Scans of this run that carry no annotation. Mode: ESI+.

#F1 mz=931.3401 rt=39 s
931.3333 114
723.2368 138
722.2292 305
696.4056 291
695.4011 662
596.3300 121
519.3234 146
518.3197 500
513.0864 143
500.1096 146
499.1049 562
420.2520 264
419.2482 999
391.2520 662
373.2055 150
320.1761 100
210.0956 122
178.1031 806

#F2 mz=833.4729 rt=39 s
833.4719 64
598.3374 48
597.3353 253
596.3317 642
421.2551 43
420.2520 270
419.2485 999
416.2196 61
415.2167 230
392.2563 131
391.2524 529
374.2077 211
373.2047 887
320.1761 87
238.1288 201
179.1064 62
178.1026 534
150.0685 208

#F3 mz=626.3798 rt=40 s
626.3806 117
624.0337 127
623.0313 474
541.0090 47
390.2391 75
389.2361 267
373.2047 22
362.2447 77
361.2406 332
290.1622 60
239.1315 22
238.1284 153
196.0783 116
194.0990 99
165.0339 23
150.0686 103
149.0923 121
148.0890 999

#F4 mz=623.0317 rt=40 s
623.0319 999
558.0151 261
541.0074 97
540.0038 814
477.9857 329
475.9901 182
455.9832 155
415.9656 108
413.9711 110
393.9640 172
389.2369 180
361.2410 217
351.9524 64
331.9439 88
238.1279 86
196.0784 59
194.0994 67
148.0891 669

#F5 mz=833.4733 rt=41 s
833.4717 58
598.3373 46
597.3356 243
596.3320 623
421.2547 38
420.2516 261
419.2484 999
416.2203 61
415.2172 225
392.2561 133
391.2524 535
374.2079 205
373.2048 886
320.1758 89
238.1286 189
179.1060 57
178.1027 537
150.0685 200

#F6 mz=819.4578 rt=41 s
819.4567 129
502.2598 97
501.2562 317
483.2457 36
390.2320 40
386.1898 33
326.1289 59
319.1911 41
291.1945 33
222.0599 20
194.0627 22
179.1062 132
178.1026 999
88.0447 22

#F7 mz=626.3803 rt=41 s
626.3789 110
624.0340 165
623.0320 630
541.0081 63
477.9867 23
390.2407 68
389.2363 278
373.2048 29
362.2438 74
361.2406 321
290.1627 52
239.1317 23
238.1290 152
196.0785 112
194.0986 103
150.0685 61
149.0922 95
148.0891 999

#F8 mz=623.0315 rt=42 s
623.0317 999
558.0152 266
541.0065 96
540.0044 830
477.9861 306
475.9903 174
457.9799 58
455.9834 163
415.9669 108
413.9709 106
393.9643 173
389.2371 100
361.2405 158
351.9515 76
331.9442 93
289.9315 64
238.1281 63
148.0891 455

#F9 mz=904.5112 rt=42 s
904.5095 324
887.5050 97
886.4995 149
667.3707 132
651.3648 105
650.3630 431
649.3600 999
623.3442 219
552.3046 165
426.2337 124
419.2482 94
405.2324 212
378.2388 142
377.2363 578
353.1983 138
238.1290 124
179.1060 92
178.1028 775

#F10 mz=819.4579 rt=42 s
819.4570 112
502.2593 91
501.2562 292
483.2452 32
390.2316 34
386.1894 33
326.1293 53
319.1913 43
291.1947 36
222.0601 21
194.0630 24
179.1060 121
178.1026 999
88.0448 26

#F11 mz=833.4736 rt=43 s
833.4713 60
598.3375 47
597.3348 239
596.3314 616
421.2543 39
420.2514 254
419.2485 999
416.2198 75
415.2169 230
392.2561 124
391.2529 484
374.2084 216
373.2050 815
320.1765 72
238.1286 179
179.1059 70
178.1026 490
150.0685 187

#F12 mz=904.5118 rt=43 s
904.5123 299
887.5023 93
886.5022 176
667.3713 115
650.3632 431
649.3602 999
623.3444 227
552.3056 163
426.2345 138
419.2491 90
405.2320 209
378.2392 150
377.2365 673
353.1987 163
306.1603 89
238.1289 122
179.1063 97
178.1028 798

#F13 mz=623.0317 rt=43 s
623.0314 999
558.0153 254
541.0067 91
540.0040 765
478.9814 34
477.9855 309
475.9898 170
457.9796 48
455.9825 154
415.9667 100
413.9702 113
393.9635 172
361.2411 38
353.9479 36
351.9517 66
331.9443 84
289.9324 57
148.0889 117

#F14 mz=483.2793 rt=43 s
483.2796 999
481.2874 116
463.2767 9
362.2042 15
361.2017 64
347.1840 64
344.1935 61
343.1904 316
341.1750 6
330.1783 11
329.1727 31

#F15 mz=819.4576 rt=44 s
819.4562 103
502.2598 83
501.2563 268
483.2460 29
390.2323 35
386.1892 30
326.1290 53
319.1911 37
291.1950 32
222.0598 22
194.0628 25
179.1060 124
178.1027 999
88.0448 30

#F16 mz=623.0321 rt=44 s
623.0320 999
558.0155 268
541.0049 93
540.0040 828
477.9852 303
475.9896 180
457.9780 52
455.9836 153
415.9665 108
413.9714 114
393.9641 182
353.9472 37
351.9504 66
331.9442 78
289.9316 54
148.0894 45

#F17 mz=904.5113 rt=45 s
904.5118 253
887.5038 102
886.5003 193
667.3705 103
651.3677 107
650.3630 411
649.3598 999
623.3451 233
552.3068 175
502.2874 87
426.2347 112
405.2328 246
378.2397 140
377.2361 534
353.1988 146
306.1581 83
238.1286 130
178.1028 618

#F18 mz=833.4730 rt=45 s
833.4714 93
774.4053 100
597.3364 236
596.3303 610
501.2573 138
420.2509 248
419.2488 985
415.2178 215
392.2578 90
391.2533 481
374.2071 204
373.2047 763
320.1758 90
238.1286 187
222.0949 115
179.1066 112
178.1024 999
150.0683 164

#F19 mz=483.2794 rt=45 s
483.2786 999
481.2835 65
465.2956 6
362.2082 28
361.2018 121
348.1901 17
347.1852 118
345.2025 10
344.1943 54
343.1905 163
331.1527 6
330.1739 15
329.1729 53
303.0828 6
133.0420 5
121.0381 6
105.0411 7
100.0813 14

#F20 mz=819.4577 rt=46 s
819.4569 96
502.2600 83
501.2567 259
483.2462 26
390.2318 29
386.1891 31
326.1292 56
319.1918 43
291.1949 33
222.0598 25
194.0629 25
179.1059 127
178.1026 999
88.0448 31

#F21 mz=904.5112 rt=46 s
904.5099 246
887.5061 149
886.4982 272
650.3622 424
649.3595 999
623.3426 196
621.3649 140
503.2899 183
502.2881 525
474.2928 281
405.2323 222
377.2362 360
353.1981 254
306.1597 137
289.1436 158
238.1286 160
178.1029 294
164.0858 192

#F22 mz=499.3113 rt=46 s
499.3111 999
497.2948 122
496.2813 11
364.2218 26
363.2175 108
361.2019 18
347.1847 5
344.1924 27
343.1908 115
105.0412 6

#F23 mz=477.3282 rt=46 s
350.2624 33
344.1927 28
343.1897 271
342.2382 54
341.2362 188
324.2262 27
323.2224 200
322.2109 100
321.2071 431
186.1121 88
185.1090 628
169.0849 98
168.0810 999
153.0794 144
137.0550 56
136.0510 573
109.0741 29
100.0821 26

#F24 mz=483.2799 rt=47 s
483.2788 999
481.2892 95
466.0948 21
465.2907 19
362.2026 30
361.2025 115
348.1884 46
347.2392 16
347.1846 176
345.1981 39
344.1912 105
343.1899 100
330.1791 19
329.1732 58
231.0386 15
107.0585 16
105.0427 24
100.0847 31

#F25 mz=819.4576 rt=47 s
819.4579 87
502.2608 78
501.2563 266
483.2459 32
390.2310 31
386.1900 28
326.1293 59
319.1917 36
291.1945 32
222.0599 22
194.0619 23
179.1060 123
178.1028 999
88.0446 33

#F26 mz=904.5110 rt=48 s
904.5115 248
887.5056 188
886.5011 316
650.3635 422
649.3604 999
623.3459 191
621.3640 147
503.2905 197
502.2884 689
474.2932 349
458.2619 167
405.2332 240
377.2360 256
353.1987 292
307.1557 198
289.1435 223
238.1283 157
164.0856 239

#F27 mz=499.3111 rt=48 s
499.3109 999
497.2941 108
496.2833 10
364.2202 17
363.2172 88
361.2037 11
345.1970 6
344.1930 26
343.1905 166
341.1757 5

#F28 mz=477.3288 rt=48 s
350.2620 68
343.1915 96
342.2373 29
341.2345 139
329.1736 43
323.2234 120
322.2118 108
321.2079 490
319.1904 33
186.1120 68
185.1090 673
169.0845 118
168.0814 999
153.0797 130
137.0546 50
136.0514 542
109.0742 32
95.0556 33

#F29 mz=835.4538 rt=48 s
835.4503 234
775.4030 77
774.3954 135
596.3311 135
502.2577 66
501.2553 195
483.2470 85
420.2525 55
419.2492 235
391.2543 130
373.2062 154
326.1302 54
274.1288 57
238.1284 70
222.0975 114
179.1060 86
178.1028 999
161.0373 97

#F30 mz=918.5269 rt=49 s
918.5258 242
901.5218 92
900.5158 168
665.3828 105
664.3792 430
663.3758 999
638.3632 92
637.3600 224
566.3209 176
440.2495 132
419.2493 231
392.2559 156
391.2524 615
353.1993 166
320.1761 87
238.1291 115
179.1058 82
178.1027 686

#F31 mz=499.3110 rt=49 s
499.3108 999
497.2954 80
455.2475 9
364.2224 19
363.2168 59
361.2003 8
344.1937 31
343.1920 180
341.1718 6
188.1045 6
178.1028 19
159.0575 5
114.1014 8

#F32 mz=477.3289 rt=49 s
363.2900 34
351.2637 160
350.2609 716
343.1903 35
341.2337 128
329.1728 90
323.2230 113
322.2107 120
321.2073 553
262.1656 62
186.1135 44
185.1091 625
178.1026 132
169.0849 114
168.0809 999
153.0795 137
137.0578 38
136.0513 594

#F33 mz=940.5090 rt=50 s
940.5087 999
937.3113 9
898.4749 13
896.4817 11
737.4025 14
736.3972 59
735.3952 124
721.3754 17
704.3738 9
703.3644 20
693.3508 9
691.3587 12
690.3585 27
689.3531 62
631.3110 13
607.3287 9
178.1026 51
100.0830 18

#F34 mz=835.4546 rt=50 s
835.4501 242
775.3947 90
774.3990 156
596.3315 274
502.2644 93
501.2556 268
483.2440 102
420.2522 135
419.2473 507
415.2177 139
391.2548 285
373.2030 374
326.1272 78
238.1273 88
222.0963 110
179.1052 147
178.1026 999
161.0376 202

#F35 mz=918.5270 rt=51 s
918.5266 235
901.5193 100
900.5160 172
665.3821 98
664.3793 438
663.3760 999
638.3639 87
637.3605 224
566.3218 180
440.2498 138
419.2490 249
392.2559 165
391.2527 660
353.1988 163
320.1760 96
238.1289 109
179.1059 88
178.1027 720

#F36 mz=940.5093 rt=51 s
940.5087 999
899.4636 8
898.4695 14
737.3993 14
736.3975 63
735.3970 142
721.3840 18
703.3744 18
691.3674 9
690.3542 24
689.3544 61
631.3076 10
606.3170 14
516.2657 12
515.2801 8
401.2015 12
179.1053 8
178.1030 40

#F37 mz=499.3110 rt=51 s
499.3109 999
497.2945 668
497.2218 15
496.2702 33
469.2813 17
364.2240 15
363.2165 134
361.2033 33
345.2099 17
344.1933 69
343.1918 235
178.1015 50
114.1020 35
105.0405 18

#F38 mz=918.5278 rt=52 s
918.5264 230
901.5198 98
900.5166 162
665.3823 103
664.3795 429
663.3762 999
638.3637 93
637.3608 218
566.3214 185
440.2502 142
419.2489 255
392.2561 176
391.2525 707
353.1990 150
320.1760 111
238.1287 117
179.1063 92
178.1028 769

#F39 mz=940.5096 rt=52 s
940.5089 999
937.5228 9
898.4529 10
896.4914 10
737.4034 18
736.3999 72
735.3931 153
721.3856 17
703.3717 18
691.3677 18
690.3569 29
689.3514 72
631.3027 10
606.3121 15
516.2775 12
515.2766 18
497.2936 30
178.1033 42

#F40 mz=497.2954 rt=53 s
497.2953 999
495.2795 49
362.2066 14
361.2017 66
359.1853 6
345.1964 6
344.1938 43
343.1906 190
341.1746 11

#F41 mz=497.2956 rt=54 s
497.2954 999
495.2803 45
362.2053 36
361.2022 156
359.1856 8
344.1938 31
343.1907 156
341.1757 6

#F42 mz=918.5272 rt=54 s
918.5270 215
901.5211 93
900.5176 178
665.3828 95
664.3794 440
663.3764 999
638.3624 87
637.3601 239
566.3217 185
440.2490 138
419.2485 250
392.2563 173
391.2525 671
353.1985 156
320.1760 104
238.1284 99
179.1061 86
178.1027 727

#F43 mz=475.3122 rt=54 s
350.2603 35
340.2214 97
339.2187 393
322.2108 107
321.2071 463
289.1784 22
186.1127 78
185.1091 664
169.0843 116
168.0810 999
153.0797 130
137.0550 55
136.0513 520
127.0859 47
109.0735 95

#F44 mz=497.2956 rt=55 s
497.2954 999
495.2798 46
362.2057 38
361.2017 178
359.1869 8
344.1935 35
343.1905 167
341.1742 8

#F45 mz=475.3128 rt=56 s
340.2214 68
339.2183 377
322.2100 81
321.2071 408
186.1126 69
185.1091 608
169.0842 114
168.0808 999
153.0793 132
137.0544 47
136.0511 516
127.0861 49
109.0731 87

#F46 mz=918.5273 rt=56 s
918.5251 277
901.5226 82
900.5174 180
665.3815 95
664.3790 479
663.3752 999
638.3625 100
637.3595 207
566.3222 197
497.2954 264
440.2479 113
419.2479 239
392.2551 175
391.2517 663
353.1975 154
238.1285 118
179.1050 85
178.1027 728

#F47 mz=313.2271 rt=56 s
299.0560 106
287.0867 162
286.0856 999
285.0731 210
268.0816 142
227.1337 66
197.1154 80
187.0935 76
181.0796 77
169.0780 64
159.0574 419
149.0710 90
131.0611 134
121.0753 96
119.0579 86
109.0732 92
105.0421 77
95.0553 131

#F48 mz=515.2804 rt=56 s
515.2800 999
513.3183 83
513.2702 260
512.3124 228
481.2541 40
446.2782 49
446.1962 75
428.1836 46
425.2292 37
385.2476 38
361.2022 133
329.1622 33
199.1288 34
185.1114 63
182.0987 39
135.0925 37
131.0577 34
105.0436 42

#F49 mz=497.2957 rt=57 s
497.2953 999
495.2799 54
362.2050 42
361.2019 200
359.1852 13
345.1971 6
344.1937 29
343.1903 139

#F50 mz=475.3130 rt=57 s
340.2219 115
339.2188 457
337.2036 21
322.2102 85
321.2074 389
307.1899 26
186.1120 60
185.1092 695
169.0836 121
168.0809 999
153.0796 134
137.0547 39
136.0512 540
127.0859 73
125.0700 35
109.0734 103

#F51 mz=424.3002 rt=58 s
393.2723 51
392.2727 221
361.2479 85
360.2448 271
342.1990 52
311.2267 126
309.2116 76
197.0990 48
196.1149 57
185.1141 49
183.1005 145
182.0973 999
175.0905 96
165.0678 110
164.0854 309
147.0588 154
135.0924 59
119.0593 65

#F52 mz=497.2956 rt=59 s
497.2953 999
495.2800 68
363.2074 6
362.2030 36
361.2019 232
360.1864 6
359.1862 15
345.2015 10
345.1688 6
344.1939 31
343.1906 122
341.1754 6

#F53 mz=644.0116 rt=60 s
644.0143 255
641.3323 139
626.2632 387
625.2670 999
611.2523 152
602.0217 207
593.2414 417
585.2606 197
583.2507 272
566.2441 280
565.2375 368
305.1220 126
200.0199 319
182.0075 411
173.9994 282

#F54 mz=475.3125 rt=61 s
340.2214 149
339.2182 585
337.2049 33
322.2075 60
321.2065 94
247.0981 33
186.1112 100
185.1093 630
169.0829 184
168.0812 999
166.0660 24
154.0818 32
153.0799 127
137.0561 56
136.0509 617
127.0857 84
125.0715 33
109.0734 126

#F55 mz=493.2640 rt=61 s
493.2625 90
361.2026 77
345.1960 29
344.1933 201
343.1904 999
342.1768 23
341.1750 123

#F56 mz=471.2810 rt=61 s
453.2683 20
339.2176 123
322.2101 83
321.2070 382
319.1927 42
186.1120 49
185.1092 588
169.0849 96
168.0807 999
153.0800 119
151.0526 125
137.0551 55
136.0514 462
135.0553 39
109.0749 37
108.0514 26

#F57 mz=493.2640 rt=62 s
493.2631 81
361.2029 37
345.1965 23
344.1937 205
343.1905 999
342.1765 23
341.1748 104

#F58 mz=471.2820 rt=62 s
339.2204 37
322.2123 82
321.2069 344
319.1888 33
186.1115 51
185.1093 519
169.0838 99
168.0811 999
153.0798 141
151.0527 148
150.0677 23
137.0567 50
136.0513 514
109.0734 37
95.0566 29

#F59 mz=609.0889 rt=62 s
216.0340 28
215.0394 67
214.0359 630
209.0145 25
207.0166 42
198.0208 31
197.0266 92
196.0243 999
179.0158 22
178.0115 127
171.9857 197
171.0364 22
159.9849 46
153.9729 32
150.0139 43
143.0379 28
107.0573 51

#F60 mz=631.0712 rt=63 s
631.0715 264
599.0903 56
598.0993 68
597.0935 382
596.0964 331
595.0947 999
553.1024 105
551.1058 211
426.0889 320
425.0928 221
424.0913 962
422.1089 187
382.0396 124
380.0976 57
234.0398 55
214.0378 112
196.0248 156
193.9703 101

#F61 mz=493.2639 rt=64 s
493.2646 112
345.1997 31
344.1942 216
343.1904 999
342.1762 20
341.1759 91

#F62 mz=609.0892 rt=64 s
215.0390 62
214.0364 587
207.0177 30
198.0221 37
197.0276 92
196.0240 999
178.0118 109
171.9853 170
171.0385 23
159.9839 55
153.9729 34
150.0148 42
143.0382 23
107.0578 42

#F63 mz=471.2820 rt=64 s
343.1905 23
322.2089 94
321.2075 288
319.1888 23
289.1809 32
186.1116 50
185.1091 438
169.0845 80
168.0810 999
153.0795 95
151.0532 103
137.0547 28
136.0514 475
135.0564 22
108.0512 23

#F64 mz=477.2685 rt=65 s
477.2686 999
475.2525 30
344.1928 19
343.1908 103
342.1830 5
341.1723 7
339.2155 6
327.1588 18
323.2224 8
185.1084 13
168.0815 25
136.0511 9
125.0719 6

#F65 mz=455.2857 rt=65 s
322.2112 36
321.2062 182
186.1132 21
185.1088 237
169.0841 129
168.0809 999
153.0795 42
137.0566 28
136.0513 264
135.0917 21
135.0557 71
107.0576 36
105.0414 56
95.0194 51
91.0237 82
79.0218 127

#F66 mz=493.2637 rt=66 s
493.2640 549
358.1743 44
357.1706 169
345.2000 25
344.1925 235
343.1900 999
341.1733 49
185.1100 31
168.0804 36
136.0518 23

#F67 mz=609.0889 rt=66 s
216.0332 26
215.0390 68
214.0359 675
209.0146 22
207.0167 46
198.0223 26
197.0283 62
196.0242 999
179.0158 22
178.0129 119
171.9860 176
171.0388 27
159.9849 44
153.9732 34
150.0142 45
143.0383 30
141.9725 22
107.0573 28

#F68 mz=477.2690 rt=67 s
477.2685 999
475.2524 41
437.2375 6
344.1929 23
343.1904 114
341.1734 11
327.1577 21
323.2253 10
185.1095 11
168.0805 18
136.0513 10

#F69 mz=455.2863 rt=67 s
322.2105 38
321.2069 171
186.1110 31
185.1091 229
169.0840 102
168.0807 999
153.0798 65
137.0544 23
136.0517 269
135.0559 65
109.0724 20
107.0574 50
105.0412 50
95.0194 69
91.0238 93
79.0222 150

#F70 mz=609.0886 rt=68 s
249.1096 28
232.0615 28
225.0642 28
215.0370 28
214.0365 631
209.0097 29
207.0171 60
197.0242 118
196.0242 999
178.0119 103
171.9849 253
171.0336 26
159.9858 100
150.0718 32
150.0160 36
108.0605 26
107.0576 67

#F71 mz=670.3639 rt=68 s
640.2439 54
639.2464 66
517.3072 120
516.3037 280
477.2704 24
433.2834 38
432.2807 49
404.2239 46
403.2173 197
390.1973 41
389.2008 97
277.1140 166
276.1103 999
249.1178 119
248.1141 786
165.0896 28
164.0865 237
100.0832 228

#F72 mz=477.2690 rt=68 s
477.2685 999
475.2534 37
437.2357 6
344.1934 23
343.1900 113
342.1852 5
341.1722 10
327.1587 19
323.2216 7
185.1094 8
168.0805 16
136.0511 11

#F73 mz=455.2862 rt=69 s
322.2102 39
321.2078 189
186.1130 31
185.1087 238
169.0841 113
168.0807 999
153.0791 66
137.0550 28
136.0517 256
135.0563 73
107.0573 51
105.0414 39
95.0194 71
91.0243 73
79.0223 153

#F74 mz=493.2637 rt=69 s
493.2648 999
491.2957 37
369.1671 47
357.1705 207
355.2109 31
355.1812 29
343.1922 123
341.1725 31
295.1905 36
168.0807 121
134.0707 30
91.0228 34

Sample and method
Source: Moorena bouillonii
MS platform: impact HD
Study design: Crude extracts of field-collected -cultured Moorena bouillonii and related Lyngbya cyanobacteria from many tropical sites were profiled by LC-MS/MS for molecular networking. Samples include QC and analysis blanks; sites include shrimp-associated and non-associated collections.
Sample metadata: extract: dichloromethane-methanol (2:1); setting: Guam; material: cyanobacterial biomass; latitude and longitude as deposited: 13.44 N, 144.64 E; shrimp association: shrimp
Project: Moorena bouillonii extracts
Repository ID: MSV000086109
